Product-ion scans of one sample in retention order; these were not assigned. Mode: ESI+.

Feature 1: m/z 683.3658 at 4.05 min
 Product m/z      rel_int
=========================
    126.0902            6
    176.1056            7
    178.0851           19
    192.1025            9
    194.1169           27
    204.1004           14
    220.0973           12
    266.1036          100
    267.1065           12
    293.1900           13
    303.1687           51
    304.1708            7
    319.2013           11
    329.1802            8
    391.1862           45
    392.1899           14
    470.2614            5
    683.3683           12

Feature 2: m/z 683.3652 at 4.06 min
 Product m/z      rel_int
=========================
    176.1059           11
    178.0868           23
    194.1187           30
    220.0966           17
    222.1135           12
    266.1020          100
    267.1040           14
    293.1873           12
    303.1690           59
    304.1761           15
    319.2010           22
    320.2069           10
    329.1894           15
    389.1707           13
    391.1891           77
    595.3563           10
    681.3630           10
    683.3601           14

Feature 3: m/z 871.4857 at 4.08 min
 Product m/z      rel_int
=========================
     97.0645            8
    126.0697            7
    150.0977            6
    181.1561            6
    215.1229            7
    246.1376            6
    277.0781            7
    383.1735            6
    547.3939            6
    642.7311            6
    660.2770            8
    754.5743            8
    858.5286            7
    860.8670            7
    867.5599            9
    868.5307            6
    869.5208            7
    871.4903          100

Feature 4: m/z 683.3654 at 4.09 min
 Product m/z      rel_int
=========================
    126.0903           10
    178.0867           16
    194.1167           27
    204.0988            9
    220.0985           16
    222.1117           12
    266.1030          100
    267.1022           18
    291.1747            7
    293.1859           19
    303.1666           37
    304.1712           10
    319.2010           19
    330.1856            7
    391.1860           88
    392.1889           24
    681.4074           10
    683.3649           21

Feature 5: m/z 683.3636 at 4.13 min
 Product m/z      rel_int
=========================
    126.0921            9
    178.0859            9
    194.1173           36
    204.1014            9
    220.0967           15
    266.1022          100
    267.1034           10
    293.1862           15
    303.1710           34
    304.1735           12
    319.2046            8
    389.1676            8
    391.1858           39
    392.1886           16
    433.2053           14
    649.3069            9
    681.3521           10
    683.3643           16

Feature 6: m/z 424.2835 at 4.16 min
 Product m/z      rel_int
=========================
    118.0375            2
    143.0745            3
    147.0434            3
    151.1151            2
    193.1229            2
    194.1113            2
    282.2005            3
    294.2250            3
    348.2363            3
    362.2892            2
    383.0635            2
    383.0963            3
    388.2570            2
    401.1229            2
    403.1523            3
    406.2741            9
    422.1839            2
    424.2846          100

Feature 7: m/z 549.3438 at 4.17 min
 Product m/z      rel_int
=========================
    177.1115            9
    239.1528            9
    265.1384            7
    271.1380           11
    275.1430            8
    299.1760           62
    300.1813           84
    301.1880           19
    348.1914            8
    422.2378            7
    424.2646           14
    425.2663           18
    427.2771            8
    433.0997            9
    546.3682           10
    547.3199           11
    547.3712           26
    549.3470          100

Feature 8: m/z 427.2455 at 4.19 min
 Product m/z      rel_int
=========================
    136.0742           11
    142.0612           11
    143.1057           19
    161.1273           13
    165.0651           19
    177.0536           11
    195.1221           16
    328.2424           11
    338.1855           11
    371.1171           11
    372.2596           12
    391.2705           12
    409.2661           23
    424.2820           52
    425.1516           17
    425.2228           40
    425.2881           71
    427.2448          100

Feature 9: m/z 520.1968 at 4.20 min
 Product m/z      rel_int
=========================
    124.0560           13
    130.0773           14
    137.0589           41
    138.0661           14
    145.0979           12
    199.1391           18
    203.0676           12
    205.0862           11
    218.0704           11
    289.0888           17
    321.1143           27
    339.1218          100
    341.1227           11
    472.3444           33
    503.2514           12
    518.2542           21
    518.2996           15
    518.3418           27

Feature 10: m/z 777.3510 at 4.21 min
 Product m/z      rel_int
=========================
    120.0821            7
    200.0688           10
    327.1781           10
    340.2686            6
    345.1838            7
    468.2690            8
    497.2805            6
    536.3246            9
    595.3315            6
    596.3463           11
    620.1700            6
    634.2919            7
    660.5549            8
    773.3652            7
    774.5472            7
    775.4167            7
    775.4752            8
    777.3555          100

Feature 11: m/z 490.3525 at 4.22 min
 Product m/z      rel_int
=========================
    121.0660           11
    121.1011           11
    133.0854           18
    143.1106           12
    145.0996           13
    159.1137           11
    161.1371           13
    289.2139           12
    409.0345           11
    413.3102           13
    430.3322           29
    431.3373           13
    472.3371           11
    474.3507           14
    476.8603           12
    488.2129           12
    488.2684           12
    490.3559          100

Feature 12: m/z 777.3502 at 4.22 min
 Product m/z      rel_int
=========================
     81.0348           13
    125.0590           10
    180.0993           15
    219.1203            9
    229.1426           15
    273.1660            8
    373.1269           10
    399.0999            8
    399.1450            8
    434.0643            9
    509.0132            8
    613.9225            9
    631.3152            8
    678.5472            9
    695.4105            8
    761.2838           11
    773.3853            9
    777.3552          100

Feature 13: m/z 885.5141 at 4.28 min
 Product m/z      rel_int
=========================
    185.0743            5
    263.1559            8
    299.1770            6
    343.1621           24
    359.1942            7
    482.9604            5
    510.2563           12
    512.2476            6
    517.3135            5
    550.8375            5
    635.3352            9
    637.3510            6
    654.2901            6
    760.4188           13
    761.4292            9
    762.4457           10
    883.5000            9
    885.5103          100

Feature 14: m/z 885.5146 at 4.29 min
 Product m/z      rel_int
=========================
    185.1222            6
    343.1610           28
    347.1446            7
    387.1628            7
    470.2831            7
    509.2524            8
    510.2584           10
    595.3676            9
    635.3422           30
    636.3452            6
    729.3016            6
    760.4345           19
    761.4144            7
    763.4304            6
    839.1068            6
    882.5350            8
    883.4941           12
    885.5079          100

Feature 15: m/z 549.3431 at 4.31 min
 Product m/z      rel_int
=========================
     89.0589           12
    183.0948           10
    225.1404            9
    226.1511           12
    241.1652           15
    255.1316           11
    271.1473           14
    299.1768           66
    300.1844           94
    301.1844           34
    303.1691            9
    424.2710            8
    425.2534           10
    546.3088           11
    547.2333           11
    547.3111           24
    547.3696           17
    549.3463          100

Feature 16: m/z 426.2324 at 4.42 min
 Product m/z      rel_int
=========================
     81.0356            4
     83.0871            5
     93.8768            4
    118.0634            4
    163.0961            5
    169.1083            6
    184.0611            5
    185.1384            5
    196.1116            5
    237.9920            5
    277.1660            6
    293.1617            7
    368.4298            5
    389.3003            6
    424.1640            5
    424.2311            6
    424.2792            7
    426.2330          100

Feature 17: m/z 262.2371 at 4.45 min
 Product m/z      rel_int
=========================
     88.0750            8
    122.0794            8
    133.0595            7
    155.0666           11
    161.0929            7
    170.1110            8
    171.0038            7
    199.1456            9
    214.2164           47
    215.0893            8
    215.2155           16
    230.1088            7
    233.0089            7
    239.1094           10
    240.1254           11
    249.1053            8
    249.1296           10
    262.2347          100

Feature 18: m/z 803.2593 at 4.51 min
 Product m/z      rel_int
=========================
    392.1978           13
    427.2390           11
    456.1492           15
    494.0806           12
    515.1344           15
    526.1423           12
    527.1494           21
    533.1622           20
    554.0953           16
    555.0999           12
    640.2416           52
    641.2586           12
    642.2349           32
    643.2429           13
    678.1719           23
    679.1811           11
    801.3741           20
    803.2573          100

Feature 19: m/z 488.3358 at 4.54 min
 Product m/z      rel_int
=========================
    121.0629            9
    133.0807           10
    161.1346           28
    178.1265            9
    182.1149            9
    187.1438            9
    189.1621            9
    201.1595            8
    207.1698           10
    271.2029           27
    381.2769           13
    382.2840            8
    410.3023           18
    411.3087           11
    428.3125           43
    429.3265           17
    470.3082            8
    488.3393          100

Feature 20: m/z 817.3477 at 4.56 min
 Product m/z      rel_int
=========================
    173.0820            2
    248.1101            2
    257.1870            3
    321.2211            2
    349.7108            2
    390.1815            2
    412.2450            2
    417.2483            2
    443.2527            2
    483.5271            2
    493.1969            2
    548.7331            2
    564.9662            2
    671.2906            2
    690.3640            2
    814.3610            3
    814.4861            2
    817.3483          100

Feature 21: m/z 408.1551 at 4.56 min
 Product m/z      rel_int
=========================
    118.0686           12
    128.1184           10
    157.1042           10
    176.1086           10
    206.0806           28
    207.0935            9
    233.2016           12
    262.9143           10
    263.0809           92
    264.0780           20
    267.0933           11
    281.0895           32
    309.0867           39
    336.2096           10
    339.1501           11
    391.3409            9
    406.2720           18
    408.1589          100

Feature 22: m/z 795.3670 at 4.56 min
 Product m/z      rel_int
=========================
    155.0669           52
    156.0728           15
    173.0788          100
    174.0835           19
    217.1037           41
    345.1601           18
    349.2066           18
    377.1522           14
    389.1771           21
    401.1970           15
    407.2153           24
    433.2049           65
    540.2818           15
    561.2481           24
    606.2851           25
    668.3257           17
    777.3519           23
    778.3454           27

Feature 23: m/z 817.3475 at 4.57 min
 Product m/z      rel_int
=========================
    155.0714            2
    173.0802            2
    217.1066            2
    339.0848            1
    348.1652            1
    429.1720            1
    429.2683            2
    430.1411            1
    431.1378            1
    435.2378            2
    451.2637            2
    608.1652            1
    641.3369            2
    671.2840            2
    701.3869            2
    813.5604            2
    814.4763            2
    817.3478          100

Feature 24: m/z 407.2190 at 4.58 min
 Product m/z      rel_int
=========================
    111.0798           14
    175.1034           13
    197.0685           19
    234.1823           13
    235.0854           22
    259.1299           20
    263.0826           52
    281.0876           19
    305.1059           12
    316.1253           12
    331.3004           12
    353.2388           11
    369.2382           44
    370.2414           27
    371.2556           13
    405.2240           11
    405.2698           17
    407.2202          100

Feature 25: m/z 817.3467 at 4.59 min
 Product m/z      rel_int
=========================
    141.0719            3
    155.0694            3
    173.0825            3
    217.1079            2
    247.2111            2
    297.0652            3
    397.2479            2
    413.1658            2
    423.6877            2
    427.2439            4
    429.2505            3
    433.1900            4
    628.2429            2
    632.3853            3
    689.2921            3
    783.0297            2
    815.3975            3
    817.3475          100

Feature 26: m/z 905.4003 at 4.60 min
 Product m/z      rel_int
=========================
     81.0349            4
    140.9626            3
    191.1111            3
    213.1685            3
    232.1355            2
    272.1786            2
    297.1620            2
    345.1712            3
    377.2327            2
    443.2563            3
    517.2485            2
    602.2351            5
    619.2612            2
    671.2790            3
    759.3501            4
    826.5271            3
    902.9348            2
    905.3972          100

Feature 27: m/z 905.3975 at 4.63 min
 Product m/z      rel_int
=========================
    137.0461            2
    155.0765            2
    217.1158            2
    273.1466            2
    363.1076            2
    384.7204            2
    388.2932            2
    399.1447            2
    437.2702            2
    501.2188            2
    611.3678            2
    617.6278            2
    646.0220            2
    650.3299            2
    671.2899            2
    778.6649            2
    798.7285            2
    905.4003          100

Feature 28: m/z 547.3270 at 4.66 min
 Product m/z      rel_int
=========================
    158.1220           14
    166.0764            9
    211.1214           17
    244.1589           12
    255.1478           34
    304.1460            9
    306.1823           10
    334.1869           12
    400.1806            8
    400.2820            9
    422.2446           67
    423.2481           28
    424.2551           18
    465.0389            8
    544.2778            8
    544.3273           13
    545.3327           23
    547.3320          100

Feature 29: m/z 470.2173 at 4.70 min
 Product m/z      rel_int
=========================
    137.0591           33
    145.0939            3
    172.0497            4
    179.1117            3
    200.0482            3
    203.0749            3
    207.1283            3
    215.0700            4
    289.0783            5
    305.2468            4
    321.1153           12
    339.1217          100
    340.1250           31
    341.1263            3
    467.2746            3
    468.2688            4
    468.2928            3
    470.2237            7

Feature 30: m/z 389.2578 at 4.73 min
 Product m/z      rel_int
=========================
     97.0642           20
    109.0642           17
    123.0800            6
    145.1010            8
    185.1315            6
    199.1467            9
    209.1313            6
    227.1432            5
    311.2002            5
    323.2363           45
    324.2399           13
    333.2216           11
    351.2324           29
    352.2355            8
    369.2416          100
    370.2448           32
    387.2520           65
    389.2625            6

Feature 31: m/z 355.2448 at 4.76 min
 Product m/z      rel_int
=========================
     93.0708            7
    114.0623            8
    125.1350           10
    133.1002            7
    135.1120            7
    139.0632            7
    161.1332            7
    171.1147            7
    182.0773            9
    185.0202            8
    215.1544            6
    227.0818            7
    314.1534            8
    315.1058            8
    337.1793           13
    339.2138            8
    345.2224            8
    355.2472          100

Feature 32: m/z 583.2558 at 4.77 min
 Product m/z      rel_int
=========================
     89.0551            3
    197.1157            4
    199.1191            5
    209.1060            4
    210.1126            4
    212.1321            4
    237.1043            5
    238.1102           11
    269.1300            5
    272.1204            3
    290.1338            3
    297.1227           63
    298.1294           19
    299.1389            7
    302.1230            4
    345.1723            4
    463.2073            4
    583.2574          100

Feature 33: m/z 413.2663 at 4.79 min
 Product m/z      rel_int
=========================
    101.0586           10
    124.0418           10
    125.9928            9
    129.1039           11
    136.9723            8
    147.0829            8
    151.0764           11
    175.1485           13
    271.2243           28
    296.1163           13
    313.2210            9
    353.2772            8
    378.0607           13
    389.2091            8
    394.2523            9
    406.7347            8
    410.3157            9
    413.2664          100

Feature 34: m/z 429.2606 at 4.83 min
 Product m/z      rel_int
=========================
    145.0434           10
    163.0942           11
    181.0051            9
    218.1314            9
    225.0103           24
    231.0947            9
    256.2304           29
    271.2030            9
    286.1989           12
    333.0794            9
    356.2351            9
    367.1318           10
    393.1367           11
    397.3112           14
    413.3025           17
    427.2201           11
    427.2859           14
    429.2560          100

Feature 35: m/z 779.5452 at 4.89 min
 Product m/z      rel_int
=========================
    159.1166            3
    215.1770            4
    309.2553            7
    327.2685           11
    328.2722            5
    335.2391            4
    337.2548            8
    353.2466           11
    355.2614           16
    356.2659            3
    371.2608           15
    372.2627            3
    373.2746           34
    374.2749            7
    389.2675          100
    390.2737           37
    391.2818           56
    392.2880           14

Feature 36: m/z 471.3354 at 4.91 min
 Product m/z      rel_int
=========================
     89.0582            3
    133.0863            3
    171.1373          100
    172.1405           11
    453.3052           17
    454.3036            5
    469.2930            4
    471.3307            3

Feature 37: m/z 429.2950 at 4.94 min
 Product m/z      rel_int
=========================
    121.0637           28
    131.0830           39
    132.0824           27
    137.0383           31
    189.1283           40
    202.1349           31
    225.1648           43
    235.1657           30
    256.2300           98
    280.2104           27
    395.2949           37
    409.7563           46
    411.2902          100
    411.3233           52
    412.2827           34
    413.3048           32
    427.2297           35
    427.3327           31

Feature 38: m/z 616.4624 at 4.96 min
 Product m/z      rel_int
=========================
    117.0890           23
    175.1297           41
    182.9658           24
    243.9392           32
    245.9371           53
    247.9303           60
    254.9269           27
    267.9459           28
    269.9382           30
    311.9465           26
    329.9585           32
    331.9498           62
    393.9729           23
    413.9793           30
    475.9977           27
    540.0096          100
    599.4324           57
    616.4705           74

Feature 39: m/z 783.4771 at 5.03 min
 Product m/z      rel_int
=========================
    171.1393           16
    172.1398           14
    199.1456            6
    309.2567           20
    310.2630            9
    325.2501            5
    337.2585            5
    355.2634           30
    356.2661           11
    357.2778            9
    371.2581           10
    373.2751           17
    374.2744            9
    389.2625           12
    391.2836           33
    392.2823            7
    779.5129            5
    783.4711          100

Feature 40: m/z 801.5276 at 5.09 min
 Product m/z      rel_int
=========================
    409.2352            6
    411.2504          100
    412.2537           27
    413.2636           18
    414.2679            4
    799.5043            4
    801.5333            2

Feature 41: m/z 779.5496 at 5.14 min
 Product m/z      rel_int
=========================
    145.1008            3
    147.1158            7
    199.1472            4
    307.2407            6
    325.2520           38
    326.2553            9
    335.2367            7
    337.2519            5
    353.2469           19
    354.2498            5
    355.2629           10
    356.2660            3
    371.2578          100
    372.2616           27
    373.2708           12
    389.2682           96
    390.2715           24
    391.2729            4

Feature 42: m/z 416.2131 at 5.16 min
 Product m/z      rel_int
=========================
    107.0855            3
    119.0850          100
    120.0867           13
    133.0622            2
    135.0794           15
    136.0802            2
    281.1402            3
    337.2485            4
    355.2587            5
    373.2807            5

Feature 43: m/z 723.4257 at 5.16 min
 Product m/z      rel_int
=========================
    131.0743            3
    133.0852            3
    152.0834            4
    337.2492            7
    355.2644           22
    356.2690            5
    373.2794           16
    374.2851            7
    408.3071           18
    411.1957            4
    411.2498          100
    412.2124            5
    412.2522           32
    413.2650           90
    414.2692           23
    429.2911            3
    721.4149            4
    721.4676            4

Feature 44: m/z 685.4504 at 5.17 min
 Product m/z      rel_int
=========================
    173.1296            4
    181.1202            4
    185.1293            3
    199.1468            7
    213.1618           11
    215.1784            4
    227.1782            5
    241.1949            5
    259.1687            3
    267.2106            4
    272.2591            4
    295.2451            4
    337.2524           11
    355.2617          100
    356.2664           32
    357.1438            4
    373.2755           72
    374.2766           15

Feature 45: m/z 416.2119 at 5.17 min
 Product m/z      rel_int
=========================
    107.0830            7
    119.0849          100
    120.0875            9
    129.0550            3
    133.0733            2
    135.0791           17
    161.1354            2
    261.1800            2
    281.1854            2
    355.2654           21
    356.2643            4
    373.2722            4
    412.1958            3

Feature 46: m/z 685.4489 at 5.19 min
 Product m/z      rel_int
=========================
    119.0815            9
    202.2427            9
    227.1535            6
    227.1776           11
    285.1993            6
    337.2545           12
    338.1187            7
    355.2653           81
    356.2651           43
    357.1425           16
    358.1376            5
    373.2747          100
    374.2751           17
    396.1629            6
    431.1973            5
    484.2765            6
    517.2833            8
    683.3359            6

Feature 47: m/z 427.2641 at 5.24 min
 Product m/z      rel_int
=========================
    211.2063            2
    216.0658            5
    254.2497            9
    255.2526            3
    285.2421          100
    286.2468           20
    365.2098            8
    366.2021            2
    408.2510           19
    409.2563            5
    425.2472            2
    427.2628           10

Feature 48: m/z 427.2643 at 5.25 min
 Product m/z      rel_int
=========================
     95.0849            3
    211.2029            3
    216.0621            4
    254.2482            9
    255.2469            3
    285.2431          100
    286.2460           16
    287.2466            5
    365.2065            7
    408.2494           14
    409.2502            4
    427.2695            9

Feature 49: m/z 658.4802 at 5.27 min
 Product m/z      rel_int
=========================
    117.0882          100
    118.0937           16
    166.0856           10
    174.0815            8
    174.1177            9
    175.1348           60
    176.1306            8
    222.1494            8
    233.1718           26
    282.1503            8
    291.2253           12
    349.2701            8
    357.1495           10
    459.3012            8
    493.8054            9
    503.5425            9
    595.3385            8
    658.4835           19

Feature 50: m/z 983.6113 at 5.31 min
 Product m/z      rel_int
=========================
    155.0705            9
    180.1015            7
    357.1485           20
    506.3222           17
    507.3375           11
    548.3551            5
    566.3478           87
    567.3506           37
    586.7554            5
    595.3508           11
    631.4374            5
    655.4016            5
    673.4249            5
    674.4254            6
    691.4327          100
    692.4377           24
    693.4323           14
    983.6129           11

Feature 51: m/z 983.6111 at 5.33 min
 Product m/z      rel_int
=========================
    118.0847            7
    155.0677           10
    279.1758            7
    357.1504           17
    506.3279           24
    507.3210            8
    548.3407           15
    550.3663           15
    566.3499           60
    567.3545           43
    593.4107            8
    595.2932           16
    631.4169           11
    633.4357            8
    673.4332           12
    691.4337          100
    692.4380           58
    693.4291            9

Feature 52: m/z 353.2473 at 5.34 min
 Product m/z      rel_int
=========================
     95.0824           10
    125.0950           11
    131.0869           11
    159.1129            8
    197.0255           12
    207.1124            9
    225.1603           19
    229.1558           10
    244.2105            9
    255.1836           11
    265.1917            9
    293.1833           13
    313.1814           18
    325.2535           20
    331.1941           32
    334.2506            9
    335.2289           35
    353.2489          100

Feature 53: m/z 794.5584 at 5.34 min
 Product m/z      rel_int
=========================
    157.1020            3
    159.1161            4
    199.1476            3
    211.1514            3
    325.2535            4
    335.2361           12
    336.2403            5
    353.2457           33
    354.2498           13
    371.2578           62
    372.2587           14
    389.2693           14
    390.2672            3
    406.2935          100
    407.2964           25
    408.3049            6
    411.2504           52
    412.2515            3

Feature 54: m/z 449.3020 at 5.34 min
 Product m/z      rel_int
=========================
    133.0945           13
    160.1119           13
    185.1381           10
    279.1645           11
    311.2586           14
    325.2532           21
    335.2326           21
    336.2396           13
    353.2452           51
    354.2550           26
    369.1417           12
    371.2567          100
    372.2634           33
    389.2710           20
    426.1389           21
    427.1406           12
    427.2215           12
    447.2240           12

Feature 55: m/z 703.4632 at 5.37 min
 Product m/z      rel_int
=========================
    147.1177            6
    185.1326            9
    213.1642            6
    245.1548            7
    247.1719            8
    285.2203            8
    319.2389           10
    337.2525           36
    338.2512            9
    355.2245            5
    355.2628          100
    356.2639           35
    357.2784           34
    358.2788           10
    359.3069            5
    371.2613            6
    373.2729           83
    374.2808           12

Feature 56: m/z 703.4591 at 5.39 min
 Product m/z      rel_int
=========================
    121.0954            5
    131.0851            7
    143.0817            4
    173.1285            5
    211.1501           10
    225.1626           10
    226.1675            6
    229.1574            8
    281.1913            5
    283.2016            5
    337.2541           34
    338.2496           10
    355.2642          100
    356.2690           25
    357.2785           20
    373.2748           72
    374.2773           17
    645.3142            4

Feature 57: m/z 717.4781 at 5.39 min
 Product m/z      rel_int
=========================
    135.1142            7
    143.0823            6
    175.1480            7
    185.1353            7
    199.1468            9
    213.1626            7
    223.1483            7
    226.1624            6
    247.1687            8
    337.2519           30
    338.2550           10
    355.2624          100
    356.2645           38
    357.2760           24
    373.2707           66
    374.2849           16
    405.1645            7
    714.3453            6

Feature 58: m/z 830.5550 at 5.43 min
 Product m/z      rel_int
=========================
    216.0639            2
    268.2655            5
    299.2571           59
    300.2607           11
    379.2222            4
    422.2657            8
    423.2718            3
    440.2768          100
    441.2795           18
    442.2786            4

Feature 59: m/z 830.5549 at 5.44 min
 Product m/z      rel_int
=========================
    155.0086            3
    268.2630            3
    299.2579           58
    300.2592           10
    379.2229            4
    422.2672           11
    423.2736            2
    440.2769          100
    441.2818           23
    442.2783            5
    445.2027            3

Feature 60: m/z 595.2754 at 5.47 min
 Product m/z      rel_int
=========================
     98.9833           15
    119.0859           20
    125.1012           16
    139.0941           12
    144.0484           13
    162.0535           19
    175.0926           13
    273.1757           15
    301.1580           13
    355.1864           28
    360.2127           16
    455.2908           21
    470.2682           29
    475.2286           19
    535.2519           22
    592.3791           22
    592.4743           19
    595.2747          100

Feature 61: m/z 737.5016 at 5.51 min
 Product m/z      rel_int
=========================
    131.0852            2
    133.0881            2
    242.2937            2
    297.1975            3
    321.1596            1
    362.2362            2
    373.6820            1
    397.2764            2
    413.2887            2
    455.3020            2
    459.3860            2
    501.2786            2
    524.2217            1
    657.3078            2
    718.5598            2
    734.4777            2
    735.3309            2
    737.5056          100

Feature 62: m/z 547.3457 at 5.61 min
 Product m/z      rel_int
=========================
    109.0646            1
    145.1034            1
    199.1650            1
    200.1709            1
    225.9470            1
    302.7479            1
    306.2024            1
    375.2000            1
    421.3124            1
    444.4275            1
    461.7793            1
    471.1162            1
    527.3741            1
    529.3088            1
    536.5743            1
    545.3024            1
    545.3665           14
    547.3451          100

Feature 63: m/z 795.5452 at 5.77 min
 Product m/z      rel_int
=========================
     87.0452            2
    109.1022            2
    282.2810            2
    313.1556            2
    313.2599            2
    337.2303            3
    435.2345            2
    454.2960            2
    675.4670            2
    680.9947            2
    736.3724            3
    792.4346            2
    792.5078            2
    792.5747            3
    793.4595            3
    793.5582            2
    793.9528            2
    795.5471          100

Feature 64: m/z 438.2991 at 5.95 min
 Product m/z      rel_int
=========================
     85.0631            7
    111.0835            6
    121.0976            7
    134.1027            6
    141.0240            7
    174.1136            7
    177.1624           12
    179.1665            6
    266.2851           99
    267.2889           14
    284.2967           35
    353.1748            7
    364.2626           20
    379.2077           15
    395.2555           12
    396.2595            7
    420.2883           14
    438.3000          100

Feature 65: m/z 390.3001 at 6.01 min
 Product m/z      rel_int
=========================
     81.0692            7
    121.1034            8
    135.1145           13
    147.1171           10
    159.1217            9
    161.1353           12
    177.1094            7
    195.1555            7
    209.1567            8
    209.1890            8
    213.1600           10
    230.1933            7
    259.1732            7
    293.1857            7
    336.2673           10
    354.2750           15
    388.3081            7
    390.3019          100

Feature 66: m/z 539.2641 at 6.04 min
 Product m/z      rel_int
=========================
    111.0761            5
    133.0838            5
    149.0949            6
    165.0867            8
    173.0192            6
    177.1164            5
    407.1765            5
    417.2640            6
    435.2208            6
    439.2449            7
    451.2164            6
    477.2430            7
    495.3475           11
    511.2684            6
    519.3979            4
    537.2966           22
    537.4150            5
    539.2652          100

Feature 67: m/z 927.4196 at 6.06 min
 Product m/z      rel_int
=========================
    155.0850            5
    177.1111            5
    221.1325            8
    305.2283            8
    425.2740            5
    468.3146            6
    627.3071            5
    687.3230            6
    807.3817            8
    865.4197            4
    867.4050           16
    868.4234            4
    923.4518            4
    923.5743            6
    924.0760            5
    925.4422           17
    925.5457           11
    927.4231          100

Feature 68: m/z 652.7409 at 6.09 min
 Product m/z      rel_int
=========================
     87.0457           19
     89.0599           69
    102.0668           17
    121.0666           14
    131.0697           23
    133.0865          100
    166.0893           15
    177.1131           35
    188.1011           20
    210.1182           26
    221.1401           18
    243.1538           23
    247.2055           25
    291.2324           26
    451.2274           20
    650.7462           23
    651.0870           33
    652.7408           53

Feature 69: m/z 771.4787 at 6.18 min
 Product m/z      rel_int
=========================
     87.0449            3
     89.0590           17
    133.0849           19
    175.0949            3
    177.1122           10
    221.1387           10
    227.1999          100
    228.2034           15
    247.2061            5
    265.1687            3
    291.2318            5
    309.1924            3
    760.9743            3
    767.4651            3
    767.5082            2
    768.4539            3
    768.9837           31
    769.4877           28

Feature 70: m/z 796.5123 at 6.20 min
 Product m/z      rel_int
=========================
     89.0593            3
    133.0854            2
    227.2000            2
    291.2310            2
    595.3284            3
    792.5535            2
    793.4778           17
    793.9809           15
    794.4849            7
    794.9821            3
    796.5124          100

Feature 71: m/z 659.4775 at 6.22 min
 Product m/z      rel_int
=========================
     89.0591            7
    133.0850            8
    177.1122            4
    227.2004          100
    228.2032           14
    463.2514            2
    641.4481            8
    642.4501            3
    659.4778           12

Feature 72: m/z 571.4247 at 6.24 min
 Product m/z      rel_int
=========================
     89.0590            5
    133.0855            6
    177.1116            2
    227.2003          100
    228.2037           15
    553.3950           14
    554.3987            5
    571.4240            8

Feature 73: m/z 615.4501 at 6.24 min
 Product m/z      rel_int
=========================
     89.0593            7
    133.0848            7
    177.1112            3
    227.2001          100
    228.2039           17
    597.4200           10
    598.4228            4
    615.4502           12

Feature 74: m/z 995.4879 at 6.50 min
 Product m/z      rel_int
=========================
    133.0988            7
    185.1305            7
    307.2416            9
    493.3366            5
    575.3378            9
    576.3455            7
    635.3464            7
    695.3555           11
    695.3942           12
    696.3790            7
    755.3890            9
    756.4346            7
    935.4498           10
    964.6003            6
    991.4875            7
    991.5923            8
    993.5485            7
    995.4854          100

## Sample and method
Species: Homo sapiens
Instrument: maXis
Study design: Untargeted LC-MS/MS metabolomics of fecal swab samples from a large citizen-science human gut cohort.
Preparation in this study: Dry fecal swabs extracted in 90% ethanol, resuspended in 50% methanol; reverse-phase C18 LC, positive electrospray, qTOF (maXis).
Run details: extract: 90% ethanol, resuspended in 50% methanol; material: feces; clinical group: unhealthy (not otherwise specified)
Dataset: AmericanGut3K dataset
